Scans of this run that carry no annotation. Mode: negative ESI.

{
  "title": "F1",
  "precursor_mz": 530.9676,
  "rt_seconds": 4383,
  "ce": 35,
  "ions": {"268.7786": 0.40, "281.1279": 1.00, "331.1194": 0.68, "381.0679": 0.40, "434.4800": 0.80, "484.2144": 0.59, "485.7407": 0.40, "487.5587": 0.71, "512.3625": 0.67, "513.3857": 0.61}
}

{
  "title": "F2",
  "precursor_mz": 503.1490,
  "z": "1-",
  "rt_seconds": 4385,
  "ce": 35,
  "ions": {"251.0930": 1.00, "297.2939": 0.10, "387.3272": 0.08, "456.4248": 0.10, "457.2713": 0.16, "459.1616": 0.16, "468.2029": 0.09, "481.4734": 0.09, "483.3117": 0.17, "485.3847": 0.14}
}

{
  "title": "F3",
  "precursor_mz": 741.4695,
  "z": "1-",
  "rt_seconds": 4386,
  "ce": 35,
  "ions": {"279.3318": 0.04, "505.3278": 1.00, "530.9963": 0.02, "631.0049": 0.02, "723.2532": 0.05}
}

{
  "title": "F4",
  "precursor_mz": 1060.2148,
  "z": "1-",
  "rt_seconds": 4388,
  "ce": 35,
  "ions": {"808.1700": 0.04, "809.2050": 1.00}
}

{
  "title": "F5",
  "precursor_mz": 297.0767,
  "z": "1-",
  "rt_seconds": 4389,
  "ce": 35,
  "ions": {"183.0145": 1.00, "183.9152": 0.23, "225.1996": 0.33, "233.0612": 0.30, "235.2695": 0.31, "237.0325": 0.13, "251.2588": 0.19, "252.7378": 0.56, "269.1559": 0.18, "281.0927": 0.49}
}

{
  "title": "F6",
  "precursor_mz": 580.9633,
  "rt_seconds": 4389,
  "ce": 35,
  "ions": {"168.7998": 0.19, "281.0699": 1.00, "319.0558": 0.28, "331.0162": 0.82, "381.0190": 0.61, "431.1469": 0.13, "512.8716": 0.16, "518.5428": 0.13, "562.7785": 0.30, "563.5139": 0.39}
}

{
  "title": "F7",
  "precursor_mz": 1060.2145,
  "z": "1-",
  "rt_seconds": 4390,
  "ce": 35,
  "ions": {"808.6736": 0.14, "809.2786": 1.00}
}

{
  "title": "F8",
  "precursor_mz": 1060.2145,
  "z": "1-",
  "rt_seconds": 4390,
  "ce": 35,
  "ions": {"809.1715": 0.72, "810.1392": 1.00}
}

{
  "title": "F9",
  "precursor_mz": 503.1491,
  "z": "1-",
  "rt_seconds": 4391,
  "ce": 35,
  "ions": {"251.0767": 0.31, "252.2282": 1.00, "262.9967": 0.11, "427.2288": 0.09, "436.2862": 0.21, "443.1122": 0.15, "458.4814": 0.32, "460.4402": 0.28, "468.2934": 0.22, "485.2622": 0.19}
}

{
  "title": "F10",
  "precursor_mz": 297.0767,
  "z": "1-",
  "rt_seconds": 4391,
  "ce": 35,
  "ions": {"182.9829": 0.77, "184.0748": 0.37, "198.0258": 0.27, "225.2316": 0.07, "229.2893": 0.12, "233.1925": 0.14, "250.9564": 0.39, "267.9436": 0.07, "279.0862": 1.00, "281.0695": 0.11}
}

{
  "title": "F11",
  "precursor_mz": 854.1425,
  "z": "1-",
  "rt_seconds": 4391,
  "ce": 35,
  "ions": {"558.1776": 0.40, "559.1632": 0.35, "603.0375": 0.73, "809.1620": 1.00}
}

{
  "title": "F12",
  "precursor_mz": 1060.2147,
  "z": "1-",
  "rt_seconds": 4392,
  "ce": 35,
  "ions": {"809.1263": 1.00}
}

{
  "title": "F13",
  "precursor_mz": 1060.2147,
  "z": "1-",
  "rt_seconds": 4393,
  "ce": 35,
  "ions": {"809.1879": 1.00, "810.1510": 0.77}
}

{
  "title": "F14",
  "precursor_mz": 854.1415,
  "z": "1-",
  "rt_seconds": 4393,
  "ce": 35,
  "ions": {"558.1199": 0.43, "559.2048": 0.39, "603.0510": 0.75, "809.1314": 1.00, "810.1846": 0.03}
}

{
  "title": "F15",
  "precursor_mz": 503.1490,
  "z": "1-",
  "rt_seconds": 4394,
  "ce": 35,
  "ions": {"251.1626": 0.69, "252.1425": 1.00, "327.2479": 0.07, "414.3405": 0.23, "429.8527": 0.07, "436.0797": 0.08, "444.1101": 0.11, "458.2355": 0.13, "472.1225": 0.17, "485.6551": 0.17}
}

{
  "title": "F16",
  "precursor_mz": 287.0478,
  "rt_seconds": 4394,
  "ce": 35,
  "ions": {"227.1596": 0.03, "242.2813": 0.04, "243.1181": 0.05, "251.1313": 1.00, "267.0942": 0.02, "269.2644": 0.15}
}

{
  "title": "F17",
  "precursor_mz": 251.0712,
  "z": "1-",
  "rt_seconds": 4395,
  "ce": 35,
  "ions": {"149.0848": 0.01, "180.8858": 0.01, "205.9666": 0.01, "207.0906": 0.04, "208.0481": 0.05, "208.9848": 0.02, "222.1253": 0.05, "223.1027": 0.07, "251.0745": 1.00}
}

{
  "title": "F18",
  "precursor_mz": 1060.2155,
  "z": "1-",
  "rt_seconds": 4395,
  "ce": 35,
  "ions": {"809.1932": 1.00, "810.1344": 0.68}
}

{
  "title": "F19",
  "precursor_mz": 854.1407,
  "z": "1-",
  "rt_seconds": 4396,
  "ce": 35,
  "ions": {"558.1687": 0.41, "559.1709": 0.31, "603.0827": 0.72, "809.1667": 1.00, "810.2902": 0.02}
}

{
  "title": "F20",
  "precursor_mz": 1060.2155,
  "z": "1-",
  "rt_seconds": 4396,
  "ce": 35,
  "ions": {"809.1696": 0.29, "810.1896": 1.00, "811.1627": 0.83}
}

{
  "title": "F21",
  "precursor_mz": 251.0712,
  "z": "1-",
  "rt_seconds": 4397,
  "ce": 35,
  "ions": {"105.0515": 0.08, "148.9318": 0.08, "181.9330": 0.08, "193.0727": 0.14, "206.1938": 0.13, "207.1188": 0.47, "208.1134": 0.48, "209.1243": 0.09, "222.1003": 0.36, "223.1260": 1.00}
}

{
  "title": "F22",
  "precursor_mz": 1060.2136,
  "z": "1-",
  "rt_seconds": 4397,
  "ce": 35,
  "ions": {"809.1724": 0.17, "810.2268": 0.83, "811.1555": 1.00}
}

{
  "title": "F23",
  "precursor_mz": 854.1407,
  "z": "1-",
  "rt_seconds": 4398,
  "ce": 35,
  "ions": {"558.2106": 0.15, "559.1785": 0.38, "560.0573": 0.21, "603.0328": 0.22, "604.0442": 0.52, "810.1110": 1.00, "811.2243": 0.03}
}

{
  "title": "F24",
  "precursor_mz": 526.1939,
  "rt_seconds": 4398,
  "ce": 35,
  "ions": {"251.1721": 0.20, "385.4469": 0.16, "458.3632": 0.18, "480.4324": 0.33, "481.2660": 0.31, "482.1351": 0.32, "490.2435": 0.14, "497.5063": 0.23, "507.4035": 1.00, "508.4293": 0.57}
}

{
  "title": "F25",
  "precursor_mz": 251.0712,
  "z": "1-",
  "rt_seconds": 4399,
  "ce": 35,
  "ions": {"185.1995": 0.18, "206.0958": 0.10, "207.0762": 0.97, "208.2180": 0.54, "208.9950": 0.08, "210.0627": 0.19, "222.1260": 0.41, "223.1411": 1.00}
}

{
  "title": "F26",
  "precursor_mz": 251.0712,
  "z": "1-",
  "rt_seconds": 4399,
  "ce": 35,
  "ions": {"179.1467": 0.11, "206.0883": 0.12, "207.2138": 0.77, "208.1402": 0.32, "209.0195": 0.17, "221.9192": 0.55, "223.1546": 1.00, "224.2858": 0.23}
}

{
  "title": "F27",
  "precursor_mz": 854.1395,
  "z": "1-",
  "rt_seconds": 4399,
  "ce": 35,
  "ions": {"558.3030": 0.14, "559.2040": 0.37, "560.1883": 0.19, "603.0498": 0.25, "604.0191": 0.47, "810.1472": 1.00, "811.2530": 0.03}
}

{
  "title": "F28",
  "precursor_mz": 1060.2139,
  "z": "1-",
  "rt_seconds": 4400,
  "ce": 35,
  "ions": {"809.3750": 0.36, "810.2952": 1.00, "811.1685": 0.91}
}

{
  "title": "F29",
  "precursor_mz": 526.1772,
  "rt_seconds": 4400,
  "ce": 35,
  "ions": {"251.1885": 0.56, "252.0697": 0.37, "427.4998": 0.29, "453.0507": 0.34, "458.1458": 0.36, "465.5565": 0.36, "466.4344": 0.30, "481.4637": 0.68, "507.4355": 1.00, "508.3493": 0.53}
}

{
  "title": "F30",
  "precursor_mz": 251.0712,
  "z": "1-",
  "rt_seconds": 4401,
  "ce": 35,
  "ions": {"149.1252": 0.08, "179.1477": 0.08, "180.2042": 0.14, "193.0533": 0.07, "206.1038": 0.10, "207.1145": 0.64, "208.0627": 1.00, "209.0724": 0.19, "222.0386": 0.29, "223.0501": 0.78}
}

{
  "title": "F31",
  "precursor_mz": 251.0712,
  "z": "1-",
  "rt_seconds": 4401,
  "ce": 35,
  "ions": {"148.9533": 0.11, "181.0627": 0.07, "206.1786": 0.08, "207.1006": 0.64, "208.1047": 0.66, "209.0437": 0.15, "222.0728": 0.44, "223.0534": 1.00, "224.1649": 0.11}
}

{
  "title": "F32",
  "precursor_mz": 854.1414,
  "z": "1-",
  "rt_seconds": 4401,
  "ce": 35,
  "ions": {"558.2549": 0.14, "559.1516": 0.35, "560.1496": 0.23, "603.0185": 0.25, "604.0576": 0.45, "810.1230": 1.00}
}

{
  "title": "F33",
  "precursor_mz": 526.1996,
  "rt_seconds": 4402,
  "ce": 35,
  "ions": {"251.2096": 0.75, "309.2563": 0.49, "354.2640": 0.88, "379.1151": 0.47, "426.7136": 0.88, "461.3116": 0.68, "466.7957": 0.50, "481.7495": 0.73, "508.3124": 1.00, "509.2169": 0.69}
}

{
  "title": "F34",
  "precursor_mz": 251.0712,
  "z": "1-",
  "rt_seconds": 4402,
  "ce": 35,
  "ions": {"207.1479": 1.00, "208.0908": 0.65, "208.8988": 0.09, "222.1645": 0.39, "223.1658": 0.35, "235.2137": 0.06}
}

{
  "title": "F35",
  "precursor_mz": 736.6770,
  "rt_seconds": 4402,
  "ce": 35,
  "ions": {"321.6826": 0.49, "484.2223": 0.71, "498.1986": 0.56, "569.4789": 1.00, "592.7920": 0.48, "646.0266": 0.76, "646.9937": 0.74, "689.8079": 0.67, "717.0141": 0.45, "718.6265": 0.42}
}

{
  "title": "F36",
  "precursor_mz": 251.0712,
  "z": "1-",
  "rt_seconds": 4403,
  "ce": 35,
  "ions": {"149.1084": 0.14, "179.1791": 0.11, "193.1670": 0.08, "206.1049": 0.12, "207.0984": 0.95, "208.0818": 0.79, "209.1506": 0.30, "222.1081": 0.61, "223.0927": 1.00, "224.1556": 0.28}
}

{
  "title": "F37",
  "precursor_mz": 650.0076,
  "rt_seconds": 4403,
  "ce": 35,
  "ions": {"353.0364": 0.10, "354.0437": 0.15, "397.0218": 0.24, "398.0885": 0.36, "558.4921": 0.14, "559.2137": 1.00, "560.1481": 0.49, "604.0488": 0.10, "604.9969": 0.14, "605.6209": 0.10}
}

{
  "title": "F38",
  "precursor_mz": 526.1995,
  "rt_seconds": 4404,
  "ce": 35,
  "ions": {"243.9784": 0.30, "251.3090": 0.63, "381.4041": 0.57, "428.2204": 0.33, "437.4875": 0.33, "481.8046": 0.55, "485.9548": 0.83, "506.0459": 0.58, "507.5478": 1.00, "508.4417": 0.79}
}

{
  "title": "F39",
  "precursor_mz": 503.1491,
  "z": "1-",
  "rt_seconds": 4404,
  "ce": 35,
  "ions": {"251.1255": 0.41, "252.0300": 0.75, "253.2018": 0.31, "354.1889": 0.34, "417.1148": 0.51, "437.1994": 0.30, "459.2379": 0.99, "461.1214": 0.46, "487.0909": 1.00, "488.0694": 0.30}
}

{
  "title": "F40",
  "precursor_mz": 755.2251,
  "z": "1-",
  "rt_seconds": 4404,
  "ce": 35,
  "ions": {"283.2874": 0.24, "324.2496": 0.29, "504.9137": 0.31, "553.3587": 0.27, "621.2360": 0.46, "688.9915": 0.27, "710.5359": 0.32, "711.6302": 0.38, "736.9918": 0.71, "738.1463": 1.00}
}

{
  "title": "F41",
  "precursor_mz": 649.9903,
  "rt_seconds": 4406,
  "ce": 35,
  "ions": {"354.0460": 0.06, "397.3303": 0.35, "398.1756": 0.34, "399.0945": 0.06, "558.2591": 0.08, "559.2156": 1.00, "560.3078": 0.57, "604.2249": 0.08, "605.1129": 0.09, "632.0861": 0.07}
}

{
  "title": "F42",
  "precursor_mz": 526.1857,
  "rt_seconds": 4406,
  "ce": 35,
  "ions": {"251.1049": 0.58, "381.3605": 0.31, "430.2970": 0.31, "465.0615": 0.18, "467.8445": 0.22, "481.5889": 1.00, "482.3513": 0.20, "506.5693": 0.50, "508.4146": 0.58, "509.4509": 0.77}
}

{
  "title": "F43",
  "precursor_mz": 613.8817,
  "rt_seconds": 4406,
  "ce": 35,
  "ions": {"215.2032": 0.36, "361.8748": 0.79, "431.2559": 0.72, "444.4755": 0.83, "555.8434": 0.46, "567.3542": 0.47, "568.0045": 0.50, "569.0832": 1.00, "570.1095": 0.54, "595.4711": 0.97}
}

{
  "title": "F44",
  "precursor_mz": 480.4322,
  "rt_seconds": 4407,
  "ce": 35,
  "ions": {"168.9270": 0.49, "218.9469": 0.38, "281.0748": 1.00, "331.0503": 0.79, "412.1151": 0.25, "417.3358": 0.36, "436.9334": 0.31, "460.9576": 0.34, "462.0789": 0.71, "463.3771": 0.49}
}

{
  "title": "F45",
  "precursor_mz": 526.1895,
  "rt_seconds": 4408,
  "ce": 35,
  "ions": {"251.1176": 0.87, "271.1387": 0.35, "339.2884": 0.36, "379.6586": 0.35, "423.6786": 0.44, "481.3426": 0.71, "482.4165": 0.39, "489.3925": 0.45, "497.4016": 0.36, "507.8825": 1.00}
}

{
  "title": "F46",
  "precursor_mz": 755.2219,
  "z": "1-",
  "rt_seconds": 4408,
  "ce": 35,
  "ions": {"305.0966": 0.27, "466.2905": 0.32, "503.1560": 0.84, "505.0724": 0.82, "629.6877": 0.35, "687.0336": 0.24, "693.8382": 0.32, "694.6317": 0.34, "734.9984": 1.00, "736.7100": 0.61}
}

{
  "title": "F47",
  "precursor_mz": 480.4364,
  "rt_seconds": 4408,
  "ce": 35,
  "ions": {"169.0701": 0.65, "218.9767": 0.22, "281.0997": 1.00, "331.0376": 0.78, "389.7654": 0.18, "419.3983": 0.32, "433.6938": 0.32, "436.2575": 0.32, "442.2376": 0.26, "462.0491": 0.37}
}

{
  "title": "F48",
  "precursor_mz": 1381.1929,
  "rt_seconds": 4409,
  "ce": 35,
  "ions": {"1336.8934": 1.00}
}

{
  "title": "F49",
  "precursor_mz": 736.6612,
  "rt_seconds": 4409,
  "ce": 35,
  "ions": {"349.3291": 0.74, "485.2038": 0.44, "606.2176": 0.26, "645.2193": 0.27, "647.3721": 0.26, "677.3168": 0.33, "690.0718": 1.00, "717.0912": 0.39, "717.9201": 0.61, "718.7397": 0.27}
}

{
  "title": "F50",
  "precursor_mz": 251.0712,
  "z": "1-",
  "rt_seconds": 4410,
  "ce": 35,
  "ions": {"148.9698": 0.10, "196.9681": 0.08, "207.2471": 0.34, "208.2263": 0.83, "209.0840": 0.94, "210.0754": 0.73, "222.1569": 0.10, "223.2479": 0.49, "224.1386": 1.00, "225.0630": 0.59}
}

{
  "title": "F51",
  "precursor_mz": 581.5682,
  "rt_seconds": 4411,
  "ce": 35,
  "ions": {"281.1118": 1.00, "281.9952": 0.17, "318.9765": 0.32, "331.0381": 0.78, "381.0395": 0.60, "431.1118": 0.20, "463.4775": 0.15, "538.6176": 0.13, "561.4125": 0.27, "563.4514": 0.25}
}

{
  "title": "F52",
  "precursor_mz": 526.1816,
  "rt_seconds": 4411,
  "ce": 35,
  "ions": {"235.0455": 0.14, "251.1835": 0.61, "457.9581": 0.27, "481.8160": 1.00, "497.1457": 0.30, "506.0541": 0.16, "507.4299": 0.31, "508.4446": 0.50, "509.0820": 0.24, "511.1847": 0.15}
}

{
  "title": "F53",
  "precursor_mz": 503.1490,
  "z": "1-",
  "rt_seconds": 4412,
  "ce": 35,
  "ions": {"251.2061": 1.00, "402.1907": 0.02, "441.3904": 0.02, "457.0465": 0.03, "459.5255": 0.02, "473.2279": 0.02, "485.3421": 0.04}
}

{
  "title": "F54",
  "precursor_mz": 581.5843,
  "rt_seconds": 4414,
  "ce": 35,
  "ions": {"168.9004": 0.30, "268.9880": 0.21, "281.0772": 0.69, "319.0074": 0.26, "330.9997": 0.86, "381.0828": 1.00, "521.6970": 0.28, "535.1902": 0.39, "537.4692": 0.26, "563.5881": 0.41}
}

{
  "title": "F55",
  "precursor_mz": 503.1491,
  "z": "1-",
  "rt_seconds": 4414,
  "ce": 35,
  "ions": {"251.0927": 1.00, "257.1836": 0.04, "335.2811": 0.04, "415.2635": 0.03, "418.9707": 0.02, "459.1030": 0.03, "461.3065": 0.02, "466.3384": 0.03}
}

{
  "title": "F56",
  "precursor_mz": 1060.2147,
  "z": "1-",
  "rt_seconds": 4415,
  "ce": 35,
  "ions": {"809.1240": 1.00}
}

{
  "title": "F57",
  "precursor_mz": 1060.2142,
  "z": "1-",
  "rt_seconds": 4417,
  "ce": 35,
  "ions": {"809.1471": 1.00}
}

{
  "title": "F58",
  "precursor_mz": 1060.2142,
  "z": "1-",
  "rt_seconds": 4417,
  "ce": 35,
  "ions": {"809.1703": 1.00, "810.1522": 0.77}
}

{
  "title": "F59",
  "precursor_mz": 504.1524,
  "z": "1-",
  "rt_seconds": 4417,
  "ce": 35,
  "ions": {"251.1895": 0.71, "252.1717": 1.00, "357.0875": 0.09, "367.3228": 0.09, "413.8904": 0.09, "435.8146": 0.18, "458.3374": 0.08, "459.9189": 0.11, "485.3020": 0.28, "486.0975": 0.16}
}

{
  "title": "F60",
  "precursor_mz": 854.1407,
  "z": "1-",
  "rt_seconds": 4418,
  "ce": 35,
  "ions": {"558.1753": 0.38, "559.1978": 0.38, "603.1254": 0.77, "809.1052": 1.00, "810.1426": 0.05}
}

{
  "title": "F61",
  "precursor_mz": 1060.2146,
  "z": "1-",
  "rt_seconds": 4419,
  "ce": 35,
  "ions": {"809.1290": 1.00}
}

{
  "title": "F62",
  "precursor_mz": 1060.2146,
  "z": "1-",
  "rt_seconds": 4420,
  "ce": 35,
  "ions": {"809.2024": 0.82, "810.2157": 1.00}
}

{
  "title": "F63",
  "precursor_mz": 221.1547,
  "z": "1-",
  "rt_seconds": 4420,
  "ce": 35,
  "ions": {"164.0898": 0.24, "205.1470": 1.00, "206.1973": 0.26}
}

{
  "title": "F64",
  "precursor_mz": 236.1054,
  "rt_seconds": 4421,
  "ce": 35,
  "ions": {"192.1378": 1.00, "207.2097": 0.03, "218.0808": 0.91}
}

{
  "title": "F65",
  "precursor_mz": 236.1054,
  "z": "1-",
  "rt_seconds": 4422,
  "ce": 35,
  "ions": {"192.1277": 1.00, "207.2044": 0.05, "218.1580": 0.99}
}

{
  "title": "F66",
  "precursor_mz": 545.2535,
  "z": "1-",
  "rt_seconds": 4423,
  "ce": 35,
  "ions": {"213.2179": 0.03, "236.1486": 0.05, "293.1573": 0.04, "460.7857": 0.12, "481.0875": 1.00, "485.2939": 0.08, "487.4990": 0.04, "488.4615": 0.03, "501.2952": 0.03, "527.2394": 0.03}
}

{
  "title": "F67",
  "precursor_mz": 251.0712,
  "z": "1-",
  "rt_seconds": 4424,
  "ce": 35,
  "ions": {"179.1011": 0.01, "180.0361": 0.01, "180.9438": 0.01, "206.2265": 0.02, "207.0988": 0.06, "208.1996": 0.04, "209.0582": 0.02, "222.1788": 0.03, "223.1383": 0.03, "251.0745": 1.00}
}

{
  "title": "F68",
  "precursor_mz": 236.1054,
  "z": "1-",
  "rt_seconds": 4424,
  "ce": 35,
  "ions": {"192.1785": 1.00, "218.1378": 0.93}
}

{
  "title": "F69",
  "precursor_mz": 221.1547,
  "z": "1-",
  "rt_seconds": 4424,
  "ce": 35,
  "ions": {"164.1090": 0.20, "205.0921": 1.00, "206.1162": 0.23}
}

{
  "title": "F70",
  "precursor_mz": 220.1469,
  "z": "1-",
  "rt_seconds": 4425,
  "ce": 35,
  "ions": {"205.1012": 1.00}
}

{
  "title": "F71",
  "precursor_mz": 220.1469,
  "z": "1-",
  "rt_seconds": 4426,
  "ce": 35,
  "ions": {"205.0361": 1.00}
}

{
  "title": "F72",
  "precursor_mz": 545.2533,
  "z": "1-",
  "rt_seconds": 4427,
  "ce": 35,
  "ions": {"236.2754": 0.08, "293.0287": 0.06, "449.1317": 0.04, "481.0520": 1.00, "483.4899": 0.05, "493.4791": 0.05, "499.0382": 0.08, "500.3322": 0.04, "527.3244": 0.07, "530.4189": 0.04}
}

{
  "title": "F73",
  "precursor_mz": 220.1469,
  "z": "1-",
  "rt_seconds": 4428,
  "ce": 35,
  "ions": {"205.0823": 1.00}
}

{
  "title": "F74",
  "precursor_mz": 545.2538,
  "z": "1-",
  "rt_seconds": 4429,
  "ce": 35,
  "ions": {"293.2056": 0.06, "429.3245": 0.04, "457.3141": 0.04, "481.0363": 1.00, "485.1884": 0.04, "499.1942": 0.07, "505.0365": 0.07, "509.2072": 0.07, "516.8607": 0.04, "527.2673": 0.12}
}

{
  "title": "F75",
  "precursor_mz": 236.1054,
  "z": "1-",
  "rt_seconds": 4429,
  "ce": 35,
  "ions": {"192.1422": 0.16, "193.1017": 1.00, "218.0481": 0.15, "219.1831": 0.60}
}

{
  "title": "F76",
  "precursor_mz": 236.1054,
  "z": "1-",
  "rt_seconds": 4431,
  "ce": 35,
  "ions": {"192.1239": 0.26, "193.1121": 1.00, "218.1125": 0.23, "219.1462": 0.53}
}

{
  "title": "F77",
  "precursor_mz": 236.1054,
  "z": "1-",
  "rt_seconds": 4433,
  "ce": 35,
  "ions": {"192.0580": 0.52, "193.1129": 1.00, "218.0619": 0.46, "219.0603": 0.56}
}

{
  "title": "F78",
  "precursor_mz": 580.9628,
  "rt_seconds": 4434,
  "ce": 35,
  "ions": {"168.9152": 0.26, "268.8517": 0.27, "281.0345": 0.88, "331.1801": 1.00, "381.0062": 0.84, "431.1761": 0.23, "477.0648": 0.17, "518.3401": 0.22, "536.2053": 0.31, "561.8539": 0.19}
}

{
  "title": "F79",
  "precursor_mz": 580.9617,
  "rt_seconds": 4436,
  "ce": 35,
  "ions": {"280.9981": 1.00, "303.9557": 0.22, "318.8504": 0.29, "331.1606": 0.54, "381.1189": 0.39, "431.1290": 0.17, "470.1796": 0.19, "492.1151": 0.16, "501.3546": 0.15, "537.7196": 0.11}
}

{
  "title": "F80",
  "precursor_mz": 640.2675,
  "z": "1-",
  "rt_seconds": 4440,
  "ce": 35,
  "ions": {"292.0336": 0.06, "304.1503": 0.05, "330.2336": 1.00, "348.1132": 0.43, "375.9890": 0.34, "420.1440": 0.82, "578.3537": 0.07, "583.2407": 0.08}
}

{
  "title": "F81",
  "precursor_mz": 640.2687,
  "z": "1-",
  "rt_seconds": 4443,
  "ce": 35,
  "ions": {"284.1813": 0.02, "292.1616": 0.04, "304.0043": 0.02, "330.1635": 0.95, "348.0887": 0.49, "376.0547": 0.36, "420.0159": 1.00, "559.5626": 0.02, "578.2477": 0.04, "622.2653": 0.03}
}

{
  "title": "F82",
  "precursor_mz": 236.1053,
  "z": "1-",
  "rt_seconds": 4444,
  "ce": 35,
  "ions": {"192.0394": 0.98, "207.1236": 0.02, "218.1435": 1.00}
}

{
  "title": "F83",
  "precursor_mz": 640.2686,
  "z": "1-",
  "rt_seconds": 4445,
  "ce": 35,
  "ions": {"220.2395": 0.03, "292.0618": 0.03, "304.1697": 0.03, "319.7291": 0.03, "330.1252": 0.78, "348.1108": 0.41, "376.1051": 0.29, "420.0624": 1.00, "578.3843": 0.04, "583.2462": 0.06}
}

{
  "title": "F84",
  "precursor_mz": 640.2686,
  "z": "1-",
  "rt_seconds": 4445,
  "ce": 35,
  "ions": {"330.1082": 0.38, "331.1481": 0.33, "347.0932": 0.43, "348.2975": 0.14, "349.1436": 0.17, "359.2419": 0.13, "364.0132": 0.29, "420.1478": 0.31, "421.1756": 1.00, "623.2340": 0.19}
}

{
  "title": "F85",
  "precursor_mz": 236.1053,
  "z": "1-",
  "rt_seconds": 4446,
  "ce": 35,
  "ions": {"192.1595": 1.00, "207.2395": 0.02, "218.0138": 0.93}
}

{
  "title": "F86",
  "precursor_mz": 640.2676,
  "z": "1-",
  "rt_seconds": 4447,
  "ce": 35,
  "ions": {"330.2132": 0.26, "331.1564": 0.21, "347.2161": 0.28, "349.0877": 0.16, "359.2374": 0.11, "364.0615": 0.27, "376.9820": 0.15, "420.0513": 0.26, "421.1610": 1.00, "623.3751": 0.14}
}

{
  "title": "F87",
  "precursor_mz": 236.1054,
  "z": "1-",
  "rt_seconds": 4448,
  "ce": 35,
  "ions": {"192.1673": 1.00, "207.2294": 0.02, "218.0627": 0.92}
}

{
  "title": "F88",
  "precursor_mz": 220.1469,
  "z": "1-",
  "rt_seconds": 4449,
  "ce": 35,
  "ions": {"205.0701": 1.00, "220.1445": 0.04}
}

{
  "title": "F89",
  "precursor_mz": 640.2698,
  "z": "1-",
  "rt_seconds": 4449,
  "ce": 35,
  "ions": {"330.1719": 0.52, "331.1844": 0.43, "347.1313": 0.53, "348.1561": 0.14, "364.0555": 0.46, "375.9823": 0.22, "377.1522": 0.21, "420.0656": 0.33, "421.1097": 1.00, "623.3256": 0.27}
}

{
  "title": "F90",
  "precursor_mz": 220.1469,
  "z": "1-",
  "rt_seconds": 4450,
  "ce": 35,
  "ions": {"205.0906": 1.00}
}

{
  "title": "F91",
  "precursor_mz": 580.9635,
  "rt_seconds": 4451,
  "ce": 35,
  "ions": {"168.9698": 0.86, "268.9962": 0.33, "281.0850": 0.90, "318.9586": 0.51, "331.0886": 0.48, "381.0693": 1.00, "431.1882": 0.49, "495.2382": 0.27, "519.0832": 0.33, "534.4202": 0.36}
}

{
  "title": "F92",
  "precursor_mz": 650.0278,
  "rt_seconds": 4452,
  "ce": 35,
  "ions": {"220.1917": 0.17, "339.3331": 0.20, "356.2377": 0.34, "358.2360": 0.34, "373.3004": 0.34, "429.1791": 0.19, "523.7439": 0.22, "546.0613": 0.17, "604.1292": 1.00, "631.7912": 0.47}
}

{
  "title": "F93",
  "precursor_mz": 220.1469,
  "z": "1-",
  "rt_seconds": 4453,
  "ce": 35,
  "ions": {"205.0974": 1.00}
}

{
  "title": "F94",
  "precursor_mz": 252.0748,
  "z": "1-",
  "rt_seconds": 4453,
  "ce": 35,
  "ions": {"149.0634": 0.18, "179.1922": 0.11, "180.1255": 0.08, "180.9110": 0.10, "207.0587": 0.66, "208.1447": 0.63, "209.1843": 0.16, "222.0491": 0.46, "223.1822": 1.00, "224.2577": 0.34}
}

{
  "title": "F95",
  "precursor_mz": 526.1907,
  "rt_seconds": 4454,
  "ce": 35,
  "ions": {"252.1572": 0.30, "393.8848": 0.19, "468.9495": 0.50, "480.0754": 0.27, "482.0729": 0.60, "486.9018": 0.22, "506.1687": 0.29, "507.4548": 1.00, "508.4193": 0.47, "511.3481": 0.20}
}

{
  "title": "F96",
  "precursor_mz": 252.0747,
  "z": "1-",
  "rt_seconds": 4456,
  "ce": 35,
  "ions": {"148.9960": 0.10, "179.0011": 0.16, "180.1447": 0.09, "207.0756": 0.91, "208.0829": 1.00, "209.1116": 0.31, "222.0187": 0.54, "223.0423": 0.85, "224.1902": 0.37, "233.0590": 0.09}
}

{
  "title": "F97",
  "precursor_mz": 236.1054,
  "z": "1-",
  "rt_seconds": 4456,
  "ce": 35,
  "ions": {"192.0968": 0.18, "193.1727": 1.00, "218.1181": 0.20, "219.0905": 0.53}
}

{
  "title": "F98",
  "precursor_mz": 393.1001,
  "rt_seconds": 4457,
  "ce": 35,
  "ions": {"129.0084": 0.14, "172.9067": 0.73, "243.1634": 0.09, "283.2926": 0.07, "323.1976": 0.09, "325.2788": 0.12, "335.2930": 0.14, "336.0658": 1.00, "349.2920": 0.55, "375.3526": 0.15}
}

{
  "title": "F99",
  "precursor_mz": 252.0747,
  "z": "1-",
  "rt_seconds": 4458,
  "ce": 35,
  "ions": {"148.9420": 0.05, "178.1910": 0.09, "180.0569": 0.11, "180.8318": 0.06, "206.9775": 0.69, "208.0669": 1.00, "209.0912": 0.34, "222.1588": 0.36, "223.1143": 0.98, "224.1562": 0.43}
}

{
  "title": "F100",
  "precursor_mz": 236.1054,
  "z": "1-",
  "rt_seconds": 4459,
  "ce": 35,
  "ions": {"180.0145": 0.02, "192.1807": 0.16, "193.1454": 1.00, "218.0963": 0.15, "219.1707": 0.50}
}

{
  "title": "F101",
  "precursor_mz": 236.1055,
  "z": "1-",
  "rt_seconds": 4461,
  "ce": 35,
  "ions": {"192.0728": 0.18, "193.1800": 1.00, "218.1688": 0.22, "219.2070": 0.55}
}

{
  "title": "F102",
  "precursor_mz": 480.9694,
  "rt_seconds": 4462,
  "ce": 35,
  "ions": {"168.9578": 0.21, "245.1488": 0.19, "281.0903": 1.00, "331.2086": 0.28, "401.4367": 0.16, "410.8709": 0.17, "437.4903": 0.19, "444.2276": 0.16, "445.0795": 0.19, "463.2827": 0.38}
}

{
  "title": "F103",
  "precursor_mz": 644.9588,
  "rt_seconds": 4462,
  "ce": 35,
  "ions": {"475.2469": 0.02, "581.0937": 1.00, "586.4015": 0.02, "608.4936": 0.02}
}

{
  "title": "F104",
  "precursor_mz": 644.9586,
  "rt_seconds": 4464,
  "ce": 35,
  "ions": {"581.0108": 1.00, "598.7670": 0.03, "608.4158": 0.03, "626.7062": 0.03}
}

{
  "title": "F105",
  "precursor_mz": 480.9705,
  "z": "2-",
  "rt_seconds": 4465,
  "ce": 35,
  "ions": {"219.2053": 0.50, "280.9909": 1.00, "313.9065": 0.37, "330.8559": 0.41, "398.5114": 0.27, "436.2984": 0.28, "437.1028": 0.32, "444.0683": 0.40, "462.5612": 0.37, "463.4490": 0.43}
}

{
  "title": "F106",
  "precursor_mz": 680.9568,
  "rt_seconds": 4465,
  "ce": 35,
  "ions": {"426.3184": 0.68, "431.0618": 1.00, "481.2980": 0.71, "612.9446": 0.70, "618.4636": 0.74, "624.8708": 0.71, "633.9540": 0.69, "637.3004": 0.69, "661.1550": 0.68, "663.0361": 0.80}
}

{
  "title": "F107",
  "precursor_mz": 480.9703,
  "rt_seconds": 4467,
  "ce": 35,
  "ions": {"168.9150": 0.30, "218.9847": 0.49, "245.0893": 0.28, "281.0205": 1.00, "331.0837": 0.94, "419.4781": 0.42, "435.3684": 0.44, "437.4510": 0.33, "445.2928": 0.30, "463.0201": 0.35}
}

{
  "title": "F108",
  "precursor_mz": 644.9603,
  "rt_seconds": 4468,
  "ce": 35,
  "ions": {"542.1290": 0.02, "581.0091": 1.00, "601.0063": 0.03}
}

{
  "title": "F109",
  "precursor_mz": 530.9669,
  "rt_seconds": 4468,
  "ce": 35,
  "ions": {"281.0658": 0.65, "281.9916": 0.36, "331.1205": 0.70, "381.0450": 1.00, "484.2434": 0.46, "486.5158": 0.32, "494.3017": 0.68, "511.0947": 0.33, "512.1189": 0.43, "513.7390": 0.64}
}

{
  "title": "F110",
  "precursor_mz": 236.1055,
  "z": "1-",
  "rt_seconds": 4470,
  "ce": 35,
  "ions": {"192.1065": 1.00, "218.1071": 0.97}
}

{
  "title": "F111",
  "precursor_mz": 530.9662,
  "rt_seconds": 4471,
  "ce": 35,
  "ions": {"269.0469": 0.19, "281.0858": 0.55, "331.1541": 1.00, "378.9803": 0.18, "485.1089": 0.30, "486.7375": 0.18, "495.2697": 0.16, "501.3077": 0.27, "512.2523": 0.23, "513.1396": 0.24}
}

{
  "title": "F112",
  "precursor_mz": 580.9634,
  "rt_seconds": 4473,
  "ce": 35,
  "ions": {"281.0883": 0.28, "331.0431": 1.00, "380.9696": 0.25, "431.1214": 0.11, "489.5378": 0.09, "523.3299": 0.12, "534.1501": 0.12, "535.5030": 0.27, "544.9343": 0.10, "563.1407": 0.12}
}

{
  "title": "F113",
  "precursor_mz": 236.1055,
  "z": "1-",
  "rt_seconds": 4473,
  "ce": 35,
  "ions": {"189.8174": 0.02, "192.1272": 1.00, "218.1035": 0.99}
}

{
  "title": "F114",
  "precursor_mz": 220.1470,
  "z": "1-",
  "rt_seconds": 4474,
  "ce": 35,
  "ions": {"205.1950": 1.00}
}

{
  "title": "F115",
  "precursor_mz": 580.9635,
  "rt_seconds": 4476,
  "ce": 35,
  "ions": {"269.1240": 0.34, "280.9630": 0.61, "303.1048": 0.16, "319.1680": 0.39, "331.1913": 0.35, "381.0817": 1.00, "431.0099": 0.44, "536.2632": 0.26, "561.1965": 0.21, "562.4974": 0.34}
}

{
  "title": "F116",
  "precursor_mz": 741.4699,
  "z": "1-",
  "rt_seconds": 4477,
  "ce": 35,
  "ions": {"277.3204": 0.13, "413.1893": 0.02, "487.4832": 0.02, "505.2993": 1.00, "631.1537": 0.03}
}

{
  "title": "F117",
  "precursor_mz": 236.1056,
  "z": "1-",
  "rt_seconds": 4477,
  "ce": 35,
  "ions": {"173.8228": 0.02, "179.0085": 0.02, "192.0537": 1.00, "218.1632": 0.58}
}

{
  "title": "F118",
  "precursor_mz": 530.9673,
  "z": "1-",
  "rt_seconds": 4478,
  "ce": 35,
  "ions": {"218.9657": 0.30, "281.1038": 1.00, "292.0861": 0.23, "331.0392": 0.74, "380.8887": 0.47, "401.2350": 0.23, "479.0580": 0.28, "487.7672": 0.25, "494.2133": 0.40, "512.4125": 0.78}
}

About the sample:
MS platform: LTQ-FT (Thermo Fisher Scientific)
This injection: blank or medium control
Dataset: LC-MS analysis of parsley
